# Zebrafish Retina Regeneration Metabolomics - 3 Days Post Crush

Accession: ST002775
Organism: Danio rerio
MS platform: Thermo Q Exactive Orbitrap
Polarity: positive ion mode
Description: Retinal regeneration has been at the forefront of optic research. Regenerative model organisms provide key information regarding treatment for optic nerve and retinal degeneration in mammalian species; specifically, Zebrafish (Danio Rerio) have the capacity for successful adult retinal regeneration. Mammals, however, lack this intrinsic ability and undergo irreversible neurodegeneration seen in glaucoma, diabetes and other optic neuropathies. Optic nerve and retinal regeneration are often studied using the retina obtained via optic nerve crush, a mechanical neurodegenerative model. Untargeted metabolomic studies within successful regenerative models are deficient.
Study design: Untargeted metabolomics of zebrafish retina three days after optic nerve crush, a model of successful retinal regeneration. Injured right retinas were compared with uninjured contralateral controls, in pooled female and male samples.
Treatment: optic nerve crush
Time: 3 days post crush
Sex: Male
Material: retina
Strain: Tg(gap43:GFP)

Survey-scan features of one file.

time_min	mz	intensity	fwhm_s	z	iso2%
8.16	97.029	2.2e5	8	-	-
8.16	85.029	2.1e5	8	-	-
8.16	145.050	2.0e5	13	-	-
8.16	325.113	1.8e5	7	-	-
8.16	667.229	1.5e5	6	-	-
8.18	136.022	1.1e6	9	-	-
8.18	112.087	4.4e5	25	-	-
8.18	156.063	3.8e5	13	-	-
8.18	147.076	3.8e5	4	-	-
8.18	108.056	2.0e5	38	-	-
8.18	217.998	1.8e5	5	-	-
8.18	156.047	1.8e5	17	-	-
8.18	202.064	1.8e5	7	-	-
8.19	152.118	4.3e5	12	-	-
8.19	337.199	3.4e5	13	2	-
8.19	156.067	2.9e5	16	-	-
8.19	156.061	1.8e5	24	-	-
8.21	156.086	3.0e5	7	-	-
8.21	159.084	1.5e5	24	-	-
8.23	246.181	5.7e5	10	-	-
8.23	111.056	5.4e5	44	-	-
8.23	156.058	4.4e5	10	-	-
8.23	156.065	3.3e5	12	-	-
8.23	213.098	2.9e5	9	-	-
8.25	122.097	3.3e6	5	-	-
8.25	340.198	2.0e6	7	1	-
8.25	324.059	9.8e5	6	-	-
8.25	447.067	8.1e5	5	1	-
8.25	188.115	4.5e5	7	-	-
8.25	346.041	4.2e5	6	-	-
8.25	317.218	2.8e5	13	-	-
8.25	162.968	2.7e5	16	-	-
8.25	124.097	2.6e5	305	-	-
8.25	112.051	2.5e5	5	-	-
8.25	375.223	2.5e5	7	-	-
8.25	386.239	2.2e5	8	-	-
8.26	276.192	1.4e6	9	1	-
8.26	132.077	9.4e5	6	-	-
8.26	405.009	9.3e5	7	1	-
8.26	144.957	6.8e5	22	-	-
8.26	185.983	5.0e5	17	-	-
8.26	288.289	3.0e5	298	1	-
8.26	774.412	2.6e5	7	2	-
8.26	68.037	2.1e5	26	-	-
8.28	232.140	5.4e5	7	-	-
8.28	304.161	3.9e5	10	-	-
8.28	212.103	3.8e5	16	-	-
8.28	263.111	3.2e5	8	-	-
8.28	170.088	2.6e5	13	-	-
8.28	248.160	2.5e5	12	-	-
8.28	276.155	2.5e5	9	-	-
8.28	121.069	2.3e5	5	-	-
8.28	242.126	1.9e5	6	-	-
8.28	96.068	1.9e5	12	-	-
8.28	317.193	1.7e5	8	-	-
8.30	173.081	4.6e5	348	-	-
8.30	110.074	3.2e5	15	-	-
8.30	383.105	1.7e5	8	-	-
8.32	135.102	3.0e6	276	-	-
8.32	277.139	9.7e5	7	-	-
8.32	262.151	8.4e5	9	1	-
8.32	171.089	4.0e5	14	-	-
8.32	243.109	3.2e5	8	-	-
8.32	344.059	3.0e5	13	-	-
8.32	263.124	2.8e5	6	-	-
8.32	126.103	2.6e5	9	-	-
8.32	134.027	2.4e5	9	-	-
8.33	122.097	3.3e6	10	-	-
8.33	156.080	3.1e6	12	-	-
8.33	355.154	1.9e6	13	1	6
8.33	161.165	9.6e5	34	1	-
8.33	156.056	4.7e5	5	-	-
8.33	95.061	4.6e5	25	-	-
8.33	156.090	4.0e5	4	-	-
8.33	93.045	3.8e5	23	-	-
8.33	368.063	3.1e5	12	-	-
8.33	164.008	2.3e5	12	-	-
8.33	299.121	2.1e5	6	-	-
8.33	311.146	1.9e5	13	-	-
8.35	245.057	1.1e6	8	-	-
8.35	156.085	4.6e5	3	-	-
8.35	303.177	3.3e5	5	-	-
8.35	259.000	1.7e5	15	-	-
8.37	156.074	2.8e6	22	-	-
8.37	176.103	1.1e6	17	1	-
8.37	200.041	8.4e5	10	1	-
8.37	373.068	4.5e5	12	-	-
8.37	156.068	3.6e5	7	-	-
8.37	333.128	2.9e5	15	-	-
8.37	138.066	2.6e5	25	-	-
8.37	270.119	2.3e5	6	-	-
8.37	267.038	2.3e5	6	-	-
8.37	285.119	2.1e5	5	-	-
8.37	344.147	1.9e5	5	-	-
8.37	205.118	1.5e5	4	-	-
8.39	251.160	5.3e5	7	1	-
8.39	289.162	2.5e5	5	-	-
8.40	275.171	2.0e5	4	-	-
8.44	111.010	1.8e6	9	1	4
8.44	79.022	9.5e5	9	-	-
8.44	192.062	3.6e5	10	-	-
8.44	225.052	2.9e5	9	-	-
8.44	68.983	2.8e5	9	-	-
8.44	310.037	2.7e5	10	1	37
8.44	333.053	2.6e5	10	-	-
8.44	155.030	1.8e5	9	-	-
8.44	123.041	1.6e5	9	-	-
8.44	401.090	1.5e5	12	-	-
8.46	224.052	2.1e6	13	1	15
8.46	152.036	2.0e6	8	1	6
8.46	241.999	1.4e6	7	1	28
8.46	129.020	1.3e6	9	1	-
8.46	169.046	9.3e5	9	1	14
8.46	265.015	6.5e5	7	1	27
8.46	82.014	6.4e5	8	1	12
8.46	82.538	5.7e5	8	-	-
8.46	223.989	5.5e5	8	1	26
8.46	94.046	5.4e5	7	-	-
8.46	146.030	4.6e5	9	1	18
8.46	179.991	3.5e5	12	-	-
8.46	203.007	2.9e5	14	-	-
8.46	114.004	2.3e5	9	-	-
8.46	170.066	2.3e5	9	-	-
8.46	86.993	1.7e5	9	-	-
8.46	100.025	1.6e5	8	-	-
8.46	234.145	1.5e5	9	-	-
8.47	199.131	1.8e5	12	-	-
8.47	293.971	1.6e5	9	-	-
8.47	161.980	1.5e5	15	-	-
8.51	104.107	4.7e5	9	-	-
8.54	357.249	1.7e6	12	1	-
8.56	276.023	4.1e5	20	1	15
8.56	298.005	1.8e5	14	-	-
8.56	355.097	1.7e5	19	-	-
8.58	242.642	2.3e6	10	2	-
8.58	333.115	4.4e5	17	-	-
8.58	246.033	3.3e5	20	-	-
8.58	156.056	3.1e5	17	-	-
8.61	431.092	1.7e5	12	-	-
8.63	123.079	5.0e5	3	-	-
8.65	324.126	6.6e5	27	1	36
8.65	123.079	5.8e5	24	-	-
8.66	122.097	2.9e6	6	-	-
8.66	309.165	1.6e6	14	1	-
8.66	175.119	4.1e5	42	-	-
8.66	255.145	2.0e5	7	-	-
8.68	261.037	1.3e6	25	-	-
8.68	93.045	2.3e5	17	-	-
8.70	185.128	1.4e6	10	2	-
8.70	333.128	1.9e5	15	-	-
8.72	205.155	5.6e5	23	-	-
8.72	369.249	4.3e5	12	1	-
8.72	233.149	3.2e5	13	-	-
8.72	323.119	2.8e5	17	-	-
8.75	399.144	1.8e6	31	1	-
8.75	444.031	2.1e5	5	-	-
8.77	851.263	3.6e5	8	1	-
8.77	325.160	2.6e5	8	-	-
8.77	240.029	2.1e5	27	-	-
8.77	606.084	1.5e5	4	-	-
8.79	243.158	3.3e5	8	-	-
8.80	200.041	8.9e5	21	1	-
8.80	283.019	3.4e5	27	-	-
8.84	373.068	2.9e5	24	1	46
8.84	323.138	1.9e5	13	-	-
8.84	227.655	1.6e5	16	-	-
8.86	164.008	4.3e5	23	-	-
8.87	82.053	4.1e5	18	-	-
8.87	185.990	1.8e5	17	-	-
8.89	142.948	4.9e5	24	-	-
8.89	471.059	1.8e5	9	-	-
8.91	427.095	1.9e6	16	1	9
8.91	164.930	1.9e5	24	-	-
8.93	449.077	7.7e5	16	1	9
8.94	104.107	4.0e5	6	-	-
8.96	405.009	7.7e5	7	-	-
8.96	603.023	2.6e5	6	-	-
9.00	489.114	2.8e6	10	1	-
9.00	511.096	5.8e5	9	1	-
9.00	177.123	2.1e5	34	-	-
9.03	246.181	1.7e5	9	-	-
9.05	156.080	8.0e5	10	-	-
9.05	332.095	3.6e5	30	-	-
9.05	657.123	2.8e5	8	-	-
9.05	68.128	2.2e5	6	-	-
9.07	635.141	1.7e6	8	1	9
9.07	484.116	3.7e5	7	1	-
9.07	308.081	3.3e5	10	-	-
9.07	104.107	3.2e5	4	-	-
9.07	147.076	1.8e5	15	-	-
9.07	202.064	1.7e5	37	-	-
9.07	245.061	1.6e5	10	-	-
9.07	212.103	1.5e5	22	-	-
9.08	344.059	4.5e5	29	-	-
9.08	130.050	2.5e5	17	-	-
9.08	198.087	2.3e5	16	-	-
9.08	148.060	1.8e5	25	-	-
9.08	168.077	1.7e5	19	-	-
9.10	125.986	2.2e6	20	-	-
9.12	487.213	1.9e5	5	-	-
